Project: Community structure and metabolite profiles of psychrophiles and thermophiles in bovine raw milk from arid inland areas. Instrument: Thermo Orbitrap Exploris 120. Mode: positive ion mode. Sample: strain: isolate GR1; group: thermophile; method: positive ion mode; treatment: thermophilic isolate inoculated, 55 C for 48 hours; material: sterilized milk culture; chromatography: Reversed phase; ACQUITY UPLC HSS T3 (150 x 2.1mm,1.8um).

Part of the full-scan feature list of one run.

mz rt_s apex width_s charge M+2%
134.0395 58 7.9e4 7 - -
193.9895 58 5.5e4 25 - -
143.0399 58 1.7e5 12 - -
186.0091 58 9.3e4 13 - -
211.9412 58 7.8e4 17 - -
101.0119 58 4.2e4 6 - -
102.0132 58 7.5e4 4 - -
290.9132 58 4.5e4 11 - -
112.5200 58 3.8e4 3 - -
158.9980 59 8.4e4 9 - -
145.0356 59 3.9e4 13 - -
144.9825 59 2.8e5 15 - -
162.9930 59 1.0e5 14 - -
234.9572 59 8.4e4 15 - -
110.5221 59 7.6e4 10 - -
112.0182 59 3.2e5 6 - -
114.9644 60 6.3e4 36 - -
101.0120 60 4.4e4 8 - -
180.0342 60 8.5e4 7 - -
115.9644 61 1.7e5 4 - -
111.9686 61 1.5e5 11 - -
301.1418 61 1.4e5 10 - -
218.9848 61 4.9e4 12 - -
183.0288 61 4.5e4 7 - -
120.0238 61 1.6e5 6 - -
159.0135 61 1.9e5 7 - -
181.0334 61 7.7e4 7 - -
112.0182 62 2.8e5 7 - -
112.9671 62 3.8e4 62 - -
184.0262 62 6.3e4 7 - -
166.0186 63 5.5e4 7 - -
183.9895 63 4.6e4 45 - -
167.0177 63 4.8e4 7 - -
144.9978 64 1.5e5 8 - -
196.0089 64 1.3e5 9 - -
172.9927 64 1.3e5 9 - -
154.9824 64 5.6e4 7 - -
178.1232 65 8.2e4 4 1 -
193.9305 65 1.5e5 27 - -
282.9111 65 1.1e5 43 - -
303.8847 66 1.6e5 8 - -
238.9284 66 1.1e5 10 - -
275.8896 66 7.4e4 7 - -
180.9902 66 6.1e4 92 - -
210.9333 66 5.3e4 13 - -
304.8926 66 1.3e5 27 - -
124.0871 66 1.0e5 1 - -
259.8951 66 9.0e4 31 - -
149.9565 66 6.2e4 17 - -
131.9507 66 5.8e4 3 - -
111.9686 67 1.6e5 8 - -
276.8974 67 1.5e5 53 - -
192.1600 67 4.3e4 3 - -
241.8845 67 1.1e5 31 - -
163.1235 67 1.1e5 3 - -
145.9548 67 4.2e4 14 - -
139.9636 67 1.2e5 37 - -
397.3839 67 4.1e4 4 - -
128.9511 68 2.9e5 6 - -
140.9876 68 2.7e5 2 - -
222.1131 68 2.4e5 3 1 -
130.0866 68 1.7e5 2 - -
334.1143 68 1.6e5 2 1 -
124.0396 68 1.6e5 3 - -
352.1249 68 1.5e5 3 1 -
125.0713 68 1.2e5 3 - -
137.0462 68 6.9e4 2 - -
152.0571 68 6.4e4 2 - -
204.0872 68 6.1e4 2 - -
128.1073 68 5.7e4 2 - -
188.0923 68 5.3e4 2 - -
238.1445 68 5.3e4 3 - -
370.3561 68 4.5e4 8 - -
203.1787 68 4.4e4 2 - -
201.9729 68 4.4e4 14 - -
151.0969 68 3.6e5 2 1 -
162.9720 68 3.3e5 2 - -
131.9746 68 3.2e5 153 - -
247.1673 68 2.9e5 2 1 -
160.9722 68 2.1e5 2 - -
122.0967 68 1.7e5 2 - -
156.1387 68 1.7e5 2 - -
268.1048 68 1.6e5 2 - -
203.9985 68 1.5e5 2 - -
521.3366 68 1.4e5 2 1 29
163.9736 68 1.3e5 2 - -
252.1098 68 1.1e5 2 - -
230.9831 68 1.0e5 2 - -
126.0552 68 8.7e4 61 - -
161.9735 68 8.6e4 2 - -
108.0811 68 8.1e4 2 - -
166.9738 68 8.1e4 2 - -
180.9827 68 7.8e4 2 - -
102.0916 68 7.7e4 2 - -
208.1338 68 6.7e4 3 - -
123.0556 68 6.7e4 3 - -
166.0980 68 6.6e4 3 - -
186.0767 68 6.1e4 2 - -
203.0000 68 5.6e4 2 - -
139.0506 68 5.2e4 3 - -
193.1753 68 5.1e4 3 - -
266.1255 68 4.6e4 2 - -
168.1236 68 4.5e4 2 - -
102.1280 68 4.3e4 2 - -
145.0976 68 4.2e4 2 - -
264.7047 68 4.1e4 2 - -
196.1549 68 3.9e4 2 - -
205.9992 68 2.5e5 2 - -
130.0502 68 2.5e5 3 - -
154.9673 68 1.6e5 164 - -
138.0917 68 1.3e5 2 - -
385.3438 68 1.1e5 2 - -
573.3710 68 9.7e4 2 - -
128.0709 68 9.5e4 25 - -
316.1036 68 8.4e4 3 - -
252.1602 68 7.4e4 2 - -
168.9757 68 7.3e4 2 - -
180.1025 68 7.0e4 3 - -
205.0003 68 6.8e4 2 - -
178.0728 68 6.2e4 2 - -
135.9456 68 5.6e4 79 - -
182.0816 68 5.4e4 3 - -
218.1028 68 4.7e4 2 - -
210.0023 68 4.4e4 2 - -
242.8921 68 4.1e4 3 - -
174.1493 69 1.8e5 2 - -
146.9617 69 1.0e5 20 - -
290.2334 69 9.5e4 2 - -
280.1632 69 8.1e4 182 - -
104.1072 69 7.7e4 3 - -
193.1390 69 4.6e4 2 - -
249.9581 69 3.9e4 3 - -
178.0868 69 3.9e4 2 - -
136.0760 69 3.9e4 2 - -
221.1704 69 1.8e5 3 2 -
176.0138 69 9.9e4 174 - -
111.9847 69 7.2e4 19 - -
115.9644 69 2.1e5 11 - -
130.0082 69 1.8e5 104 - -
148.0189 69 9.2e4 154 - -
117.9598 69 8.8e4 53 - -
258.1708 69 6.1e4 3 - -
170.4885 69 4.3e4 4 - -
244.1920 69 9.5e4 2 - -
181.0266 70 2.7e5 3 - -
198.0531 71 5.0e4 3 - -
226.0844 71 4.8e4 3 - -
203.0086 71 5.3e4 3 - -
153.9982 72 1.5e5 17 - -
181.9930 72 5.0e4 11 - -
125.9865 72 1.7e5 4 - -
122.9644 73 4.9e4 75 - -
111.9686 73 1.4e5 4 - -
232.9807 74 2.5e5 3 1 -
209.9647 74 5.5e4 3 - -
217.9572 74 8.8e4 3 - -
346.2233 75 6.3e4 5 1 -
102.0132 75 4.7e4 8 - -
217.9990 75 4.1e4 47 - -
118.5279 76 8.7e4 18 - -
163.9407 76 7.2e4 87 - -
240.1812 76 6.8e4 4 - -
204.9673 77 1.2e5 138 - -
166.0867 77 5.6e4 5 - -
187.9605 77 5.0e4 17 1 -
125.9865 78 1.6e5 2 - -
227.9835 78 4.6e4 62 - -
102.0131 78 4.5e4 1 - -
127.0393 78 1.7e5 54 - -
159.9652 78 1.1e5 124 - -
184.9613 79 7.4e4 95 - -
258.8871 79 5.5e4 40 - -
206.1392 79 4.5e4 3 - -
156.9664 79 2.3e5 145 - -
102.0132 80 6.4e4 7 - -
521.3363 80 1.4e5 4 1 33
115.9643 80 1.9e5 4 - -
184.1700 80 7.1e4 4 - -
159.9620 80 6.6e4 66 - -
128.9713 80 5.1e4 60 - -
199.9884 80 3.3e5 186 - -
174.9770 80 4.9e4 64 - -
111.9686 81 1.6e5 40 - -
156.9910 81 6.8e4 53 - -
115.9643 81 1.7e5 2 - -
265.1965 81 1.1e5 7 2 -
102.0916 81 4.5e4 3 - -
108.0810 82 4.9e4 3 - -
117.9349 82 6.6e4 84 - -
112.0182 82 2.6e5 34 - -
187.0945 83 1.7e5 3 - -
165.1128 83 4.8e4 4 - -
394.1352 83 6.8e4 10 - -
236.9393 83 4.3e4 121 - -
258.1706 88 2.6e5 4 1 -
102.0132 88 5.0e4 4 - -
441.3334 88 4.5e4 5 1 -
100.0759 88 3.8e4 8 - -
222.1735 89 4.4e4 5 - -
196.0657 90 4.0e4 7 - -
